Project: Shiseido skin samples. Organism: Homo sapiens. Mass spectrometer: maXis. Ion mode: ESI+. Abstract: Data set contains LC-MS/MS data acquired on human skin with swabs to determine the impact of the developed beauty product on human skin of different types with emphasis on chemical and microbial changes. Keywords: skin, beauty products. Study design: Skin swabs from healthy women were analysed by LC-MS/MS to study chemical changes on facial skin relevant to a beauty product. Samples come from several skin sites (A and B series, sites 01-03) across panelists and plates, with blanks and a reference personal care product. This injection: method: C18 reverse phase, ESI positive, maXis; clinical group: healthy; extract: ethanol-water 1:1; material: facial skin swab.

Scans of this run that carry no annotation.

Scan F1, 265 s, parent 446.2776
89.059 16
101.066 18
103.076 100
104.080 16
109.066 20
117.092 25
134.085 16
147.101 31
161.119 18
166.094 17
167.125 19
177.112 24
179.119 15
206.130 13
228.144 14
231.131 16
234.123 13
235.156 23
243.127 14
248.137 15
271.912 16
272.927 21
277.103 15
279.137 15
285.164 16
330.847 15
351.188 17
358.125 13
361.136 18
372.001 13
410.840 27
414.284 13
421.707 15
446.276 23

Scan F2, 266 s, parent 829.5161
107.083 8
159.106 12
243.041 7
273.123 9
309.118 10
310.117 8
312.091 12
327.125 9
332.216 14
340.093 8
386.075 8
392.889 10
422.700 8
508.270 9
516.775 8
535.321 11
545.667 14
547.277 8
553.245 7
555.818 10
557.529 14
577.262 7
594.239 11
610.652 10
624.506 8
626.249 11
647.693 11
661.415 10
733.734 16
741.400 15
764.908 9
775.387 9
778.448 9
826.422 10
827.972 9
829.511 100

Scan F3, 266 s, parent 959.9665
137.060 26
165.092 13
167.078 22
247.129 19
334.126 12
341.036 11
378.118 11
384.148 11
387.139 16
388.212 16
399.269 13
414.804 12
462.167 12
486.828 14
489.104 13
502.771 17
559.657 14
583.045 15
623.193 13
633.695 11
646.237 22
647.103 14
674.229 19
718.247 18
750.252 15
774.707 18
815.664 25
823.487 12
886.607 11
897.271 14
899.668 15
939.470 15
956.646 15
957.632 28
958.328 15
959.969 100

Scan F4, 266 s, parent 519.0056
89.056 22
147.096 15
157.082 18
167.042 12
229.927 29
250.919 11
253.077 10
256.074 16
271.150 15
330.968 13
333.123 13
341.937 20
385.840 17
395.472 18
411.249 13
413.911 14
414.109 13
427.834 11
438.259 11
451.494 12
454.949 10
455.207 14
465.403 16
498.505 17
498.997 22
504.392 23
505.215 19
507.496 100
507.603 16
507.990 18
508.026 33
511.017 12
513.277 12
516.392 12
516.508 17
517.365 15

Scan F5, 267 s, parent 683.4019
103.074 20
131.075 9
133.110 11
134.088 9
147.104 19
173.093 12
195.139 10
205.049 13
221.171 9
333.853 10
351.205 7
421.245 10
423.242 8
430.271 7
431.302 8
433.127 8
487.583 7
489.809 10
496.285 7
515.664 13
525.484 10
542.086 7
553.316 13
567.470 9
586.345 11
592.737 15
596.334 7
610.810 10
643.868 13
660.720 16
680.381 9
680.866 7
680.924 17
681.423 13
681.850 10
683.400 100

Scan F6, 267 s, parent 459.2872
101.056 19
103.076 43
107.067 16
117.089 15
129.083 21
133.087 41
147.100 100
153.088 18
160.060 31
161.120 64
165.110 30
177.116 43
189.096 15
190.117 23
200.099 15
235.098 19
245.891 19
257.246 16
281.096 24
293.837 19
297.201 15
299.129 27
312.212 15
315.183 17
323.196 31
340.241 15
346.291 18
373.219 19
412.891 22
423.223 23
425.289 15
429.261 16
453.757 16
456.003 21

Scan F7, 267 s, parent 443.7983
99.047 44
101.060 33
103.079 80
117.091 78
119.094 31
121.056 68
133.084 66
147.101 44
155.106 48
185.046 48
191.126 34
203.100 41
206.941 32
217.887 41
223.154 47
233.136 32
235.151 54
237.168 41
241.075 35
246.149 100
247.150 47
264.090 39
283.901 44
293.869 35
305.067 35
323.117 32
347.789 32
350.190 34
359.209 35
367.374 50
383.964 31
387.172 37
396.846 62
398.997 62
408.847 31
426.266 32

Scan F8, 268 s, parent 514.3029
86.099 6
89.055 4
103.076 30
104.080 5
117.088 12
131.096 6
133.083 5
139.055 6
147.102 15
163.078 5
180.101 5
181.004 4
191.124 4
211.125 6
231.133 5
234.897 4
249.180 5
290.103 4
329.214 5
342.985 6
413.454 4
437.261 6
442.082 5
458.786 4
462.270 5
494.256 5
500.224 5
501.980 5
509.283 5
511.799 7
514.305 100

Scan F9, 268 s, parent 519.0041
89.061 13
95.010 16
103.074 59
139.049 13
147.104 22
147.121 13
165.054 12
190.122 20
237.079 13
238.957 18
286.174 13
303.157 13
312.235 13
314.854 15
320.873 13
323.396 16
337.116 13
340.299 16
363.206 13
395.482 26
395.996 22
419.231 21
432.858 21
435.013 14
448.770 14
480.499 12
482.781 13
498.484 22
507.501 100
507.987 24
509.921 15
510.512 13
515.310 12
516.793 16
517.032 14
517.311 15

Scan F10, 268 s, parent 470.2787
87.080 18
103.075 48
133.084 31
147.100 28
165.095 21
173.109 21
177.090 14
177.112 51
199.118 13
209.138 13
222.138 13
225.075 16
235.153 12
241.116 16
243.119 14
261.109 13
275.184 14
291.138 20
329.884 22
336.855 23
337.334 20
345.186 13
363.831 14
375.204 17
388.238 18
403.981 16
404.833 15
450.308 22
451.183 17
452.999 14
470.278 100

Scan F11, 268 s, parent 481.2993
89.062 25
97.027 17
103.077 100
104.080 14
117.093 26
133.084 33
147.099 43
158.089 22
161.128 23
170.970 21
177.113 43
217.118 16
231.142 20
235.148 15
236.157 15
259.158 14
267.109 17
306.104 20
310.914 31
321.179 16
351.149 14
360.853 13
367.237 17
373.233 15
382.249 18
385.230 14
389.219 18
398.864 19
406.881 19
414.977 15
431.193 17
437.166 18
462.315 18
466.174 15
478.706 21
479.242 14

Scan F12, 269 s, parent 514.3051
89.059 8
103.075 26
104.078 5
117.088 6
129.057 6
133.084 11
133.109 6
147.096 7
161.117 7
177.111 8
181.108 8
184.119 5
187.118 7
195.065 5
195.117 11
199.099 6
202.117 6
216.073 7
217.128 7
223.166 7
246.150 8
289.181 7
296.832 7
341.212 6
383.350 5
387.198 7
408.233 5
470.169 6
477.314 6
481.263 7
485.295 5
505.291 9
507.525 11
511.297 7
511.827 7
514.302 100

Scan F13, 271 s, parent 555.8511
89.060 26
103.074 100
104.074 11
117.091 73
129.094 13
131.109 23
133.088 42
134.095 13
139.074 16
147.101 16
187.110 10
208.100 10
209.143 23
216.136 12
217.134 12
231.137 19
253.161 10
268.040 10
285.160 11
290.170 10
307.065 10
320.878 11
329.193 10
341.230 13
357.901 10
369.410 13
396.955 11
426.244 13
433.261 10
435.835 11
477.662 16
485.467 14
498.799 12
547.340 11
547.514 11
555.845 32

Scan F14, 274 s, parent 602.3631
87.044 15
89.063 18
90.060 16
103.076 22
117.089 27
131.073 13
133.086 23
147.119 20
151.082 15
153.090 13
177.115 21
191.134 13
192.132 15
213.144 16
260.004 13
278.186 17
286.686 16
287.084 16
290.168 15
297.182 17
369.247 13
387.873 12
412.343 19
438.350 17
447.255 13
454.475 13
505.329 14
526.231 14
538.049 13
547.336 16
561.985 16
584.786 14
599.687 14
599.837 22
599.910 18
602.357 100

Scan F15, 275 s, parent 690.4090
89.062 14
103.074 18
131.136 10
133.086 24
147.133 9
161.117 10
177.055 8
177.113 22
193.103 9
203.063 10
213.113 8
218.101 15
221.130 8
221.156 8
283.951 9
335.194 8
345.142 9
349.193 8
352.796 8
362.827 14
397.844 9
425.110 8
432.810 8
467.220 10
478.304 9
488.807 8
489.299 10
494.150 10
515.377 14
539.305 10
617.449 9
617.666 11
673.716 9
687.929 34
688.425 23
690.407 100

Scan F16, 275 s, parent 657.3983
103.076 100
107.070 20
115.073 34
117.092 23
131.103 63
135.106 28
147.102 26
151.087 37
161.116 21
191.130 19
205.137 30
219.162 37
224.934 22
236.160 29
239.071 20
255.085 24
265.040 29
283.157 19
285.173 19
344.829 23
352.797 29
375.205 24
380.797 24
458.830 20
465.291 23
468.964 22
519.274 26
519.764 20
551.286 22
584.792 26
594.822 24
595.324 25
641.346 27
641.420 22
654.384 26
654.877 20

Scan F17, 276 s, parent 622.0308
103.078 31
133.087 12
168.101 13
190.125 16
228.919 15
228.975 14
232.055 17
235.160 12
246.916 13
247.922 12
248.913 16
251.131 13
269.934 18
271.144 16
275.913 12
289.943 14
297.248 15
325.221 13
329.954 17
365.180 14
369.225 14
375.817 15
389.850 16
393.973 14
410.772 18
430.271 14
449.816 16
455.978 17
499.325 14
518.660 16
540.012 26
541.118 13
550.770 12
551.231 15
598.318 12
622.026 100

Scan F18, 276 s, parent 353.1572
101.058 10
153.095 9
174.116 10
189.145 8
202.113 7
221.086 7
243.049 10
272.895 7
281.900 11
283.054 12
293.254 13
298.861 6
308.905 9
312.915 4
321.374 11
327.878 6
328.163 4
330.883 6
337.213 4
343.215 7
351.295 6
353.158 100

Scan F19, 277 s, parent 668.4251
104.076 11
123.043 11
133.085 11
177.109 15
193.143 9
207.094 10
210.044 9
221.139 13
227.060 12
235.182 12
275.911 9
279.175 13
283.083 14
332.869 8
343.214 11
347.095 8
402.063 8
407.810 13
425.090 13
452.218 15
459.815 9
462.777 20
486.730 9
488.194 11
492.765 9
500.806 11
526.167 12
530.227 8
547.263 12
600.755 14
604.995 10
605.381 9
622.039 10
665.903 14
666.920 16
668.425 100

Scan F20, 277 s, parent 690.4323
103.076 75
107.074 53
115.962 45
116.085 46
117.071 48
117.093 47
117.113 46
129.090 47
131.103 46
171.063 54
175.127 63
176.098 50
191.127 100
217.121 41
231.137 72
247.107 68
267.201 39
281.191 41
322.191 57
360.229 41
363.232 50
450.317 59
491.312 81
515.722 57
537.802 96
559.795 47
581.314 40
602.947 48
619.468 57
651.702 44
685.427 54
687.387 57
687.738 63
687.914 87
687.958 49
688.434 60

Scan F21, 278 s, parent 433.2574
103.059 11
103.078 13
104.090 7
107.072 9
161.118 10
162.123 14
177.162 7
191.132 9
202.123 10
209.126 11
219.152 9
233.074 10
240.228 7
244.176 10
276.171 9
277.212 12
318.208 7
329.191 6
330.195 7
335.226 6
360.162 9
361.213 8
365.279 9
386.246 7
387.221 9
388.892 7
399.234 14
413.098 12
414.182 10
415.247 9
420.026 11
430.751 17
430.779 12
431.081 9
431.248 7
433.259 100

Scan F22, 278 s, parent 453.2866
87.042 28
87.065 28
89.059 43
103.074 100
117.092 44
131.103 25
133.087 89
147.097 68
161.119 49
224.124 35
235.149 41
247.083 31
253.162 23
261.123 22
265.092 25
267.179 23
279.697 29
286.166 23
289.680 27
324.918 24
336.068 33
337.882 23
342.218 21
351.220 25
351.257 27
363.130 23
398.868 34
403.218 64
404.237 24
431.264 35
438.113 21
449.267 47

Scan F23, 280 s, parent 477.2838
103.075 40
105.085 11
133.085 28
147.099 22
149.102 12
161.117 16
173.119 9
213.107 25
224.128 16
234.939 9
245.069 14
253.167 10
310.918 9
315.803 9
316.878 10
319.104 12
349.182 10
373.212 13
384.980 9
398.956 13
409.835 15
428.837 13
438.482 14
441.993 8
458.845 8
465.454 10
474.780 21
475.306 10
477.283 100

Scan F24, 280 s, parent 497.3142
91.074 20
103.074 43
117.093 74
133.089 30
147.098 100
161.121 44
173.100 16
177.115 32
191.131 16
232.857 18
235.082 16
246.146 21
334.182 19
365.277 17
373.225 16
377.196 20
377.227 21
391.861 18
405.262 17
417.131 21
436.283 16
449.317 19
467.251 18
470.955 17
477.294 20
477.916 17
494.266 17
495.268 24
497.310 35

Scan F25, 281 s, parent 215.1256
105.055 100
106.056 11
123.065 30
150.072 5
178.980 4
179.070 4
195.053 2
202.125 6
215.128 6

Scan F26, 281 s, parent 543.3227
89.057 3
103.075 11
117.089 8
131.107 7
133.086 9
147.100 4
158.090 5
161.115 3
177.112 4
191.134 5
204.103 3
221.132 3
245.114 3
254.173 3
255.063 3
261.099 3
283.168 5
313.150 3
329.192 3
350.865 3
351.892 3
352.878 3
380.857 3
420.978 4
439.852 3
462.329 3
463.238 3
491.006 4
507.500 12
509.490 3
511.004 3
517.006 3
540.309 11
540.841 15
541.348 10
543.325 100

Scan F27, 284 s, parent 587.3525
101.090 7
103.078 25
118.914 5
131.114 15
133.085 13
147.100 10
161.112 10
173.100 8
177.114 10
182.128 8
203.107 7
211.087 9
217.128 7
219.062 6
222.138 7
277.092 7
363.861 10
399.184 7
405.225 6
471.024 7
489.810 8
495.974 7
499.440 6
512.773 7
517.194 6
521.272 6
550.438 8
562.548 8
570.973 6
584.266 8
584.308 8
584.341 7
584.862 19
585.345 7
585.410 9
587.351 100

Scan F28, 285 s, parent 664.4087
89.060 72
103.074 100
117.087 22
131.068 26
133.084 67
159.104 26
161.116 32
162.123 24
173.122 25
178.115 28
199.093 24
209.139 22
223.154 29
235.154 33
249.174 27
254.864 25
279.695 30
294.205 27
297.191 23
297.689 25
305.699 28
336.189 27
359.246 26
369.265 22
430.969 29
434.869 23
440.924 23
489.764 25
523.299 29
572.523 26
591.743 31
598.874 22
635.378 32
635.706 26
637.894 22
662.356 32

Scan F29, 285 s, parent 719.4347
87.042 7
89.060 7
103.074 8
117.053 6
117.088 7
121.087 10
133.086 15
147.102 19
165.113 7
179.104 10
191.069 6
232.125 7
238.143 8
279.181 9
301.329 7
343.126 10
344.821 6
347.206 9
365.246 6
385.235 8
417.982 8
432.868 12
436.790 6
444.967 7
451.365 8
495.778 8
525.132 6
525.284 9
597.366 7
645.380 7
673.335 6
716.945 10
717.424 8
717.471 11
717.744 8
719.425 100

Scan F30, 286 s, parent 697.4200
89.061 6
103.075 14
117.093 14
133.089 6
159.099 7
161.113 5
209.132 7
217.101 7
219.122 6
221.140 6
226.097 7
233.069 7
283.172 7
350.881 6
352.281 8
353.209 9
371.071 6
378.020 9
378.449 9
393.820 6
431.243 7
472.793 7
496.338 8
516.734 7
524.258 10
524.850 10
525.978 6
554.783 7
572.998 6
634.401 8
678.995 6
684.420 7
691.956 10
694.413 9
695.438 14
697.416 100

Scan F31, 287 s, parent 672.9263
89.060 34
103.075 37
117.094 37
133.086 100
133.108 33
177.114 33
202.105 40
237.137 34
262.121 54
268.078 26
279.883 32
281.160 31
293.194 34
319.838 26
324.207 26
360.864 35
366.777 34
374.883 52
442.839 38
458.137 34
510.456 36
517.904 28
533.803 53
537.282 27
545.764 36
573.661 37
579.339 27
580.802 25
596.102 26
606.996 25
626.049 26
643.987 26
644.252 26
647.011 28
670.454 30
672.929 82

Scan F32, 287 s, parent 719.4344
99.045 33
103.074 14
117.087 24
133.080 26
147.099 31
151.086 33
183.082 23
268.158 21
288.138 21
295.868 21
332.108 20
362.275 23
371.036 29
374.983 27
394.808 20
397.827 43
429.834 19
438.839 23
473.810 25
514.268 21
517.220 17
521.288 17
532.321 15
537.302 18
557.800 19
563.266 18
587.729 18
588.289 22
634.349 19
662.719 17
716.234 20
716.447 22
716.946 17
717.398 15
717.463 20
719.431 100

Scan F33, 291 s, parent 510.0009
89.059 25
95.010 18
103.074 26
117.091 16
167.934 18
177.111 27
192.126 16
229.920 19
247.927 13
251.188 26
294.242 69
345.214 17
348.092 17
368.207 16
374.238 22
387.203 14
393.221 15
410.158 15
419.862 16
433.944 19
442.920 13
448.897 20
451.490 31
470.900 14
480.849 26
489.487 23
498.071 21
498.487 31
502.514 15
506.800 19
507.252 18
507.318 34
507.494 100
507.823 38
508.006 16
508.291 16

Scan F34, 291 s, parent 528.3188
91.073 10
103.075 27
117.090 21
127.098 12
133.084 9
147.109 24
167.011 12
177.113 9
180.103 12
191.128 13
193.036 9
211.125 11
220.151 12
231.141 11
239.147 9
273.268 10
277.232 9
291.902 11
294.231 18
295.217 11
295.245 17
304.182 10
335.185 9
419.833 9
425.272 10
433.493 12
459.811 11
475.288 11
498.378 10
505.295 10
507.501 22
525.317 29
525.840 10
526.354 35
526.816 10
528.321 100

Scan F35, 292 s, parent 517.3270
85.066 24
103.076 100
117.093 38
117.141 20
133.084 60
147.117 26
177.119 77
187.076 21
191.128 19
193.160 31
202.122 39
205.143 22
219.121 26
227.104 19
231.137 20
238.934 20
247.082 24
253.177 23
258.145 23
343.211 20
345.186 32
370.816 19
378.218 22
392.385 19
405.202 18
421.246 24
431.256 32
459.981 20
480.471 18
498.491 18
507.494 45
507.998 26
509.713 21
510.495 29
513.312 19
515.313 22

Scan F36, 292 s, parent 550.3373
103.077 20
117.089 9
129.095 5
131.108 4
133.086 12
147.096 4
161.114 7
162.119 4
173.048 4
177.111 6
180.107 3
205.143 4
209.131 8
238.151 4
291.045 4
316.178 3
355.249 3
373.250 3
392.230 3
417.228 4
427.330 4
463.251 3
488.807 4
493.283 4
519.614 3
528.801 4
547.853 15
548.319 5
548.359 6
548.664 3
550.331 100

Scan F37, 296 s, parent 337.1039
123.119 19
191.181 17
228.064 12
258.890 13
281.900 19
283.961 22
285.105 38
289.216 12
308.898 18
312.966 28
316.919 18
331.218 36
334.950 4
337.102 100

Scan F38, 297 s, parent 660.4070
89.062 68
101.058 48
133.084 100
221.140 54
249.044 46
277.090 55
289.166 68
298.129 46
303.186 44
342.218 44
347.210 57
404.275 49
419.238 45
419.836 47
428.824 74
432.261 53
444.798 56
449.841 66
457.271 44
477.282 57
482.775 50
498.982 61
499.307 53
501.666 50
510.978 53
555.270 49
595.388 55
601.434 65
602.579 51
611.315 51
619.251 50
624.730 81
626.989 75
636.815 44
657.886 56
658.397 85

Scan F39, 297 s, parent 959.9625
126.082 13
133.088 13
177.060 10
248.169 15
264.032 15
287.153 15
293.191 12
308.134 12
309.189 16
349.190 17
352.129 14
412.067 12
455.202 12
458.327 11
473.945 11
494.266 13
517.782 16
523.019 19
547.318 10
683.161 9
685.633 20
708.683 11
710.239 11
742.701 17
757.220 16
759.978 12
772.383 12
786.248 11
787.219 19
833.638 9
852.630 13
883.647 12
885.170 12
950.982 11
958.001 12
959.976 100

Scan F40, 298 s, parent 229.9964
117.999 66
136.010 54
171.105 55
192.930 100
203.056 57
212.246 92
